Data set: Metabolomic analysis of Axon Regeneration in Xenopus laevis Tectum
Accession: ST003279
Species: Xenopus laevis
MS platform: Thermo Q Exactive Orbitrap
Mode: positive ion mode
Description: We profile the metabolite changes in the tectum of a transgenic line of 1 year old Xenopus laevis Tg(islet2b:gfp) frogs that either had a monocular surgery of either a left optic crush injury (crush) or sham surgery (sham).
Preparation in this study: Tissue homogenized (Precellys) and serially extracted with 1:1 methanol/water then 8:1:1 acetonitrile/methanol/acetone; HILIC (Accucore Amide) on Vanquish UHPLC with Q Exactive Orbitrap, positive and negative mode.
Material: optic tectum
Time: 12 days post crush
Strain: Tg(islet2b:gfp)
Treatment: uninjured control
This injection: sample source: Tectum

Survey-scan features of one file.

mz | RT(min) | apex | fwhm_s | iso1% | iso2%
608.383 | 1.51 | 1.9e5 | 5 | - | -
193.181 | 1.51 | 1.9e5 | 12 | - | -
285.327 | 1.51 | 1.9e5 | 5 | - | -
571.299 | 1.51 | 1.9e5 | 6 | - | -
299.305 | 1.51 | 1.9e5 | 6 | - | -
398.240 | 1.51 | 1.8e5 | 13 | - | -
129.138 | 1.51 | 1.8e5 | 6 | - | -
91.054 | 1.51 | 1.8e5 | 5 | - | -
338.260 | 1.51 | 1.8e5 | 6 | - | -
258.278 | 1.51 | 1.8e5 | 5 | - | -
368.424 | 1.51 | 1.8e5 | 6 | - | -
440.357 | 1.51 | 1.7e5 | 5 | - | -
465.260 | 1.51 | 1.7e5 | 6 | - | -
644.492 | 1.51 | 1.7e5 | 5 | - | -
127.123 | 1.51 | 1.7e5 | 5 | - | -
479.358 | 1.51 | 1.7e5 | 7 | - | -
202.180 | 1.51 | 1.7e5 | 5 | - | -
150.127 | 1.51 | 1.7e5 | 5 | - | -
547.359 | 1.51 | 1.6e5 | 8 | - | -
319.281 | 1.51 | 1.6e5 | 5 | - | -
330.314 | 1.51 | 1.6e5 | 5 | - | -
615.325 | 1.51 | 1.6e5 | 6 | 45 | -
114.128 | 1.51 | 1.6e5 | 5 | - | -
499.221 | 1.51 | 1.6e5 | 6 | - | -
786.474 | 1.51 | 1.6e5 | 6 | 48 | -
371.091 | 1.51 | 1.6e5 | 6 | - | -
487.359 | 1.51 | 1.5e5 | 6 | - | -
205.190 | 1.51 | 1.5e5 | 5 | - | -
533.343 | 1.51 | 1.5e5 | 8 | - | -
503.333 | 1.51 | 1.5e5 | 6 | - | -
659.351 | 1.51 | 1.5e5 | 5 | - | -
283.174 | 1.51 | 1.5e5 | 6 | - | -
207.075 | 1.51 | 1.4e5 | 6 | - | -
148.133 | 1.51 | 1.4e5 | 7 | - | -
94.065 | 1.51 | 1.4e5 | 10 | - | -
468.440 | 1.51 | 1.4e5 | 6 | - | -
219.094 | 1.51 | 1.4e5 | 6 | - | -
374.340 | 1.51 | 1.3e5 | 6 | - | -
372.258 | 1.51 | 1.3e5 | 7 | - | -
352.181 | 1.51 | 1.3e5 | 6 | - | -
763.377 | 1.51 | 1.3e5 | 6 | - | -
380.336 | 1.51 | 1.3e5 | 5 | - | -
400.304 | 1.51 | 1.3e5 | 6 | - | -
625.390 | 1.51 | 1.3e5 | 6 | - | -
387.086 | 1.51 | 1.3e5 | 6 | - | -
443.333 | 1.51 | 1.3e5 | 6 | - | -
173.107 | 1.51 | 1.3e5 | 6 | - | -
108.081 | 1.51 | 1.3e5 | 7 | - | -
302.283 | 1.51 | 1.3e5 | 6 | - | -
415.302 | 1.51 | 1.2e5 | 10 | - | -
270.315 | 1.51 | 1.2e5 | 6 | - | -
342.101 | 1.51 | 1.2e5 | 7 | - | -
195.149 | 1.51 | 1.2e5 | 6 | - | -
130.159 | 1.51 | 1.2e5 | 6 | - | -
228.232 | 1.51 | 1.2e5 | 6 | - | -
399.249 | 1.51 | 1.2e5 | 7 | - | -
158.154 | 1.51 | 1.2e5 | 6 | - | -
545.244 | 1.51 | 1.2e5 | 10 | - | -
422.319 | 1.51 | 1.2e5 | 6 | - | -
308.242 | 1.51 | 1.2e5 | 6 | - | -
669.416 | 1.51 | 1.1e5 | 5 | - | -
434.265 | 1.51 | 1.1e5 | 6 | - | -
71.082 | 1.51 | 1.1e5 | 6 | - | -
591.385 | 1.51 | 1.1e5 | 10 | - | -
268.211 | 1.51 | 1.1e5 | 6 | - | -
251.184 | 1.51 | 1.1e5 | 6 | - | -
472.361 | 1.51 | 1.1e5 | 4 | - | -
272.294 | 1.51 | 1.1e5 | 6 | - | -
396.331 | 1.51 | 1.1e5 | 6 | - | -
449.347 | 1.51 | 1.1e5 | 6 | - | -
459.327 | 1.51 | 1.1e5 | 6 | - | -
90.977 | 1.51 | 1.1e5 | 8 | - | -
312.362 | 1.51 | 1.1e5 | 6 | - | -
97.076 | 1.51 | 1.0e5 | 4 | - | -
796.539 | 1.51 | 1.0e5 | 6 | - | -
531.385 | 1.51 | 9.5e4 | 7 | - | -
368.288 | 1.51 | 9.4e4 | 5 | - | -
416.284 | 1.51 | 9.2e4 | 6 | - | -
331.208 | 1.51 | 8.9e4 | 7 | - | -
495.089 | 1.51 | 8.9e4 | 5 | - | -
280.190 | 1.51 | 8.8e4 | 6 | - | -
366.320 | 1.51 | 8.6e4 | 6 | - | -
401.286 | 1.51 | 8.5e4 | 12 | - | -
703.377 | 1.51 | 8.5e4 | 6 | - | -
585.287 | 1.51 | 8.3e4 | 7 | - | -
525.287 | 1.51 | 8.1e4 | 5 | - | -
504.336 | 1.51 | 7.9e4 | 5 | - | -
252.143 | 1.51 | 7.9e4 | 6 | - | -
372.094 | 1.51 | 7.3e4 | 5 | - | -
148.096 | 1.51 | 7.3e4 | 6 | - | -
405.052 | 1.51 | 7.2e4 | 6 | - | -
499.401 | 1.51 | 7.2e4 | 5 | - | -
328.320 | 1.51 | 7.0e4 | 4 | - | -
840.564 | 1.51 | 7.0e4 | 5 | - | -
516.388 | 1.51 | 6.9e4 | 6 | - | -
391.192 | 1.51 | 6.8e4 | 6 | - | -
634.450 | 1.51 | 6.8e4 | 6 | - | -
276.268 | 1.51 | 6.7e4 | 6 | - | -
169.133 | 1.51 | 6.6e4 | 6 | - | -
708.509 | 1.51 | 6.6e4 | 6 | - | -
713.442 | 1.51 | 6.5e4 | 14 | - | -
460.310 | 1.51 | 6.4e4 | 5 | - | -
532.383 | 1.60 | 1.3e6 | 4 | 32 | 5
118.123 | 1.60 | 1.3e6 | 4 | - | -
566.343 | 1.60 | 1.3e6 | 4 | 34 | 31
233.200 | 1.60 | 1.3e6 | 4 | 13 | -
203.175 | 1.60 | 1.2e6 | 4 | 12 | -
263.088 | 1.60 | 1.2e6 | 4 | 19 | -
610.370 | 1.60 | 1.2e6 | 4 | 34 | 34
282.315 | 1.60 | 1.2e6 | 4 | 19 | 15
620.435 | 1.60 | 1.2e6 | 4 | 36 | 7
324.150 | 1.60 | 1.1e6 | 4 | 21 | -
488.356 | 1.60 | 1.1e6 | 4 | 26 | -
79.990 | 1.60 | 1.1e6 | 3 | - | -
349.182 | 1.60 | 1.1e6 | 4 | 15 | -
353.144 | 1.60 | 1.1e6 | 4 | 20 | -
217.104 | 1.60 | 1.0e6 | 4 | - | -
460.268 | 1.60 | 9.5e5 | 4 | 36 | -
342.336 | 1.60 | 9.3e5 | 4 | 26 | -
522.317 | 1.60 | 9.2e5 | 4 | 28 | 32
212.149 | 1.60 | 9.0e5 | 4 | - | -
654.396 | 1.60 | 8.9e5 | 4 | 30 | 33
346.309 | 1.60 | 8.7e5 | 4 | 30 | -
365.156 | 1.60 | 8.3e5 | 4 | 17 | -
409.182 | 1.60 | 8.2e5 | 4 | 9 | -
520.331 | 1.60 | 7.8e5 | 4 | 26 | -
125.107 | 1.60 | 7.8e5 | 4 | 9 | -
123.055 | 1.60 | 7.8e5 | 4 | - | -
421.316 | 1.60 | 7.5e5 | 4 | 25 | -
321.130 | 1.60 | 7.5e5 | 4 | 18 | -
228.268 | 1.60 | 7.5e5 | 4 | 14 | -
440.408 | 1.60 | 7.1e5 | 4 | 26 | -
393.285 | 1.60 | 7.1e5 | 4 | 28 | -
328.232 | 1.60 | 7.1e5 | 4 | 18 | 15
483.164 | 1.60 | 7.0e5 | 4 | 34 | -
430.242 | 1.60 | 7.0e5 | 4 | 22 | 46
698.422 | 1.60 | 7.0e5 | 4 | 39 | 36
393.208 | 1.60 | 6.9e5 | 4 | 14 | -
195.122 | 1.60 | 6.6e5 | 4 | - | -
664.461 | 1.60 | 6.5e5 | 4 | 43 | 14
444.330 | 1.60 | 6.2e5 | 4 | 30 | -
220.090 | 1.60 | 6.2e5 | 4 | - | -
139.123 | 1.60 | 6.2e5 | 4 | - | -
314.304 | 1.60 | 5.9e5 | 4 | 22 | -
208.117 | 1.60 | 5.9e5 | 4 | - | -
118.086 | 1.60 | 5.8e5 | 4 | - | -
318.278 | 1.60 | 5.8e5 | 4 | 29 | -
478.291 | 1.60 | 5.8e5 | 4 | 28 | 27
453.208 | 1.60 | 5.7e5 | 4 | 25 | -
239.148 | 1.60 | 5.6e5 | 4 | - | -
240.180 | 1.60 | 5.6e5 | 4 | - | -
326.377 | 1.60 | 5.5e5 | 4 | 17 | -
277.104 | 1.60 | 5.5e5 | 4 | - | -
277.113 | 1.60 | 5.3e5 | 4 | 14 | -
141.138 | 1.60 | 5.2e5 | 4 | - | -
313.320 | 1.60 | 5.2e5 | 4 | 16 | -
437.234 | 1.60 | 5.1e5 | 4 | 20 | -
340.320 | 1.60 | 4.8e5 | 4 | - | -
708.487 | 1.60 | 4.8e5 | 4 | 48 | -
132.102 | 1.60 | 4.8e5 | 4 | - | -
597.338 | 1.60 | 4.7e5 | 4 | 31 | -
95.061 | 1.60 | 4.6e5 | 4 | - | -
497.234 | 1.60 | 4.4e5 | 4 | 20 | -
273.166 | 1.60 | 4.3e5 | 4 | - | -
348.325 | 1.60 | 4.3e5 | 4 | 22 | 16
87.092 | 1.60 | 4.3e5 | 4 | - | -
493.312 | 1.60 | 4.3e5 | 4 | 20 | -
81.045 | 1.60 | 4.2e5 | 4 | - | -
553.312 | 1.60 | 4.2e5 | 4 | 30 | -
100.112 | 1.60 | 4.1e5 | 4 | - | -
416.226 | 1.60 | 4.1e5 | 4 | - | -
526.430 | 1.60 | 4.1e5 | 4 | 37 | -
587.273 | 1.60 | 4.0e5 | 4 | 28 | 34
482.404 | 1.60 | 4.0e5 | 4 | 21 | -
271.274 | 1.60 | 3.8e5 | 4 | - | -
564.357 | 1.60 | 3.8e5 | 4 | 33 | -
285.289 | 1.60 | 3.8e5 | 4 | - | -
111.092 | 1.60 | 3.8e5 | 4 | - | -
641.364 | 1.60 | 3.7e5 | 4 | 40 | -
296.294 | 1.60 | 3.7e5 | 4 | - | -
631.299 | 1.60 | 3.7e5 | 4 | - | -
742.448 | 1.60 | 3.7e5 | 4 | 41 | 20
123.079 | 1.60 | 3.6e5 | 4 | - | -
675.325 | 1.60 | 3.6e5 | 4 | - | -
468.388 | 1.60 | 3.5e5 | 4 | - | -
116.107 | 1.60 | 3.5e5 | 4 | - | -
352.181 | 1.60 | 3.5e5 | 4 | 28 | -
270.278 | 1.60 | 3.4e5 | 4 | - | -
366.291 | 1.60 | 3.4e5 | 4 | 21 | 28
481.260 | 1.60 | 3.4e5 | 4 | 5 | -
312.288 | 1.60 | 3.3e5 | 4 | - | -
155.144 | 1.60 | 3.3e5 | 4 | - | -
509.286 | 1.60 | 3.3e5 | 4 | - | -
438.377 | 1.60 | 3.3e5 | 4 | 29 | -
372.258 | 1.60 | 3.2e5 | 4 | - | -
69.045 | 1.60 | 3.1e5 | 4 | - | -
537.338 | 1.60 | 3.1e5 | 4 | 27 | -
512.414 | 1.60 | 3.0e5 | 4 | 28 | -
338.260 | 1.60 | 2.9e5 | 4 | - | -
119.118 | 1.60 | 2.9e5 | 4 | - | -
